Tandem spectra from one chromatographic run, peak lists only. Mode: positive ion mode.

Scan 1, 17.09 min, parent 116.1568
74.0979 100
72.0819 6

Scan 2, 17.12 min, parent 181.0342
181.0329 83
164.0003 31
163.9930 26
139.9979 100
139.9946 44
122.9792 31
122.9729 48
122.9667 31

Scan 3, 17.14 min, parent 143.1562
143.1584 100
143.1550 95
102.0916 22
101.1076 33
84.0886 22
84.0860 17
84.0834 22
84.0808 22
84.0769 22
59.0663 11
59.0533 5

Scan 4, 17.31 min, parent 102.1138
74.0989 44
60.0826 86
60.0498 100
58.0726 12
58.0683 19

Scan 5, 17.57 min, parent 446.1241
446.1219 100
430.1056 100
405.2353 64
342.0116 64
59.0706 64
59.0662 100
59.0597 64

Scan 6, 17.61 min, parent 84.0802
84.0899 30
84.0821 79
84.0795 100
84.0575 8
84.0432 8

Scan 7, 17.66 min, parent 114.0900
114.0926 65
114.0896 100
112.0763 5
97.0768 5
96.0784 5
86.1060 5
84.0885 5
84.0781 5
79.0537 5
72.0829 10
72.0481 5
70.0687 5
70.0640 5
69.0788 5

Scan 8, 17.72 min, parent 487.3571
487.3599 93
487.3506 100
429.2979 44
429.2832 72
429.2774 58
429.2715 65
429.2657 65

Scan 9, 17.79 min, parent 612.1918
612.5115 19
612.5045 24
612.4800 19
612.4556 9
612.3577 9
612.3192 9
612.2144 14
612.1899 57
612.1829 91
612.1724 100
612.1619 67
612.1549 29
612.1444 14
611.9242 14

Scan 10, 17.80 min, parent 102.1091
74.1015 40
74.0990 65
60.0849 80
60.0477 100
58.0683 24

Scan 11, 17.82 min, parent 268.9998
269.0019 100
251.9723 30
186.9971 55
186.9933 70
104.9914 30

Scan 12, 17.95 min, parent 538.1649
538.1713 76
538.1647 100
521.1429 19
521.1332 19
521.1268 14
505.1057 24
283.0471 14
281.0516 9
147.0781 5

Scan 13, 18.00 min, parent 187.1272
187.1285 100
145.0956 12
145.0921 16
128.9572 8
104.9929 8
88.0204 8
55.0562 4

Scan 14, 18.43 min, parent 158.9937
158.9946 19
114.0702 9
99.9786 5
99.0062 5
98.9781 52
98.9753 100
98.9710 52
96.9893 5
54.9923 5
54.9871 5

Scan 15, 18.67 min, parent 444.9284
429.0860 100
400.8524 67
400.8213 67
362.9379 100
362.9218 67
341.0164 100
59.0685 67
59.0631 100

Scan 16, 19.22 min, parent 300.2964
283.1829 45
283.1781 61
283.1710 100
283.1615 22
239.1452 11
214.9456 11
133.0842 17

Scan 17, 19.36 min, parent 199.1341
199.1378 39
180.9757 11
158.0143 83
158.0107 100
158.0072 39
158.0036 22
157.9734 17
157.0992 11
98.9765 39

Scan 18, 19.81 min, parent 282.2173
282.2208 46
282.2160 100
240.9841 21
223.1107 15

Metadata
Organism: Homo sapiens
Study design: Plasma lipidomics of women with cervical intraepithelial neoplasia grades 1 and 2/3, cervical cancer, and healthy controls. The study asks how plasma lipids change along progression from normal to precancer to cancer.
Preparation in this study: Plasma lipid extraction; UPLC (ACQUITY H-Class) coupled to TripleTOF 5600 mass spectrometer.
Clinical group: healthy control
Material: plasma
Project: Comparable plasma lipid changes in patients with high-grade cervical intraepithelial neoplasia and patients with cervical cancer
